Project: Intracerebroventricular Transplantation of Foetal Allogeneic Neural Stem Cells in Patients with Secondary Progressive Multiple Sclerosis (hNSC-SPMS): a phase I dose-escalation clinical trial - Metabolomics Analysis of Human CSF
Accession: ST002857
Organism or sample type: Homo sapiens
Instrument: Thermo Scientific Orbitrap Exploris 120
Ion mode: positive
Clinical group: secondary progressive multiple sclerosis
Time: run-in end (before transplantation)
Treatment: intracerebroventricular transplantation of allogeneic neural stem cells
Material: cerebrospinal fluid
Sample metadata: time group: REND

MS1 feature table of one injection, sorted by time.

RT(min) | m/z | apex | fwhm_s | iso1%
1.81 | 892.5124 | 1.9e5 | 1 | 103
1.81 | 837.1073 | 1.8e5 | 1 | -
1.81 | 837.8571 | 1.7e5 | 1 | -
1.81 | 891.3133 | 1.6e5 | 1 | -
1.81 | 891.9815 | 1.6e5 | 1 | -
1.81 | 956.7625 | 1.2e5 | 1 | 79
1.81 | 890.7813 | 1.2e5 | 1 | -
1.81 | 956.5488 | 1.0e5 | 1 | -
1.81 | 934.8257 | 7.7e4 | 1 | -
1.81 | 893.9799 | 6.7e4 | 1 | -
1.81 | 788.9256 | 5.5e4 | 1 | -
1.82 | 697.4462 | 1.9e5 | 1 | -
1.82 | 956.6206 | 1.6e5 | 2 | 39
1.82 | 893.6450 | 1.2e5 | 2 | -
1.82 | 837.9808 | 1.1e5 | 2 | 52
1.82 | 957.5490 | 1.1e5 | 1 | -
1.82 | 837.9186 | 1.1e5 | 1 | 69
1.82 | 886.0332 | 1.0e5 | 1 | -
1.82 | 957.4065 | 8.7e4 | 1 | -
1.82 | 475.3098 | 3.7e5 | 1 | -
1.82 | 364.2413 | 3.6e5 | 1 | -
1.82 | 530.8443 | 3.2e5 | 1 | -
1.82 | 957.4780 | 8.6e4 | 1 | -
1.83 | 416.2520 | 5.7e5 | 1 | -
1.83 | 351.2001 | 4.0e5 | 1 | -
1.83 | 829.6972 | 3.5e5 | 1 | -
1.83 | 737.6204 | 3.0e5 | 2 | -
1.83 | 737.5088 | 2.3e5 | 1 | 111
1.83 | 663.9598 | 1.3e5 | 2 | -
1.83 | 737.9542 | 1.2e5 | 2 | -
1.83 | 829.4468 | 1.0e5 | 1 | -
1.83 | 788.6307 | 1.0e5 | 2 | -
1.83 | 664.2597 | 9.9e4 | 2 | -
1.83 | 525.2886 | 8.2e4 | 1 | -
1.83 | 114.0915 | 7.2e5 | 1 | -
1.83 | 289.1258 | 5.6e5 | 1 | -
1.83 | 737.7318 | 2.8e5 | 1 | -
1.83 | 829.5724 | 2.7e5 | 1 | -
1.83 | 829.8227 | 2.7e5 | 2 | -
1.83 | 829.9482 | 2.0e5 | 1 | -
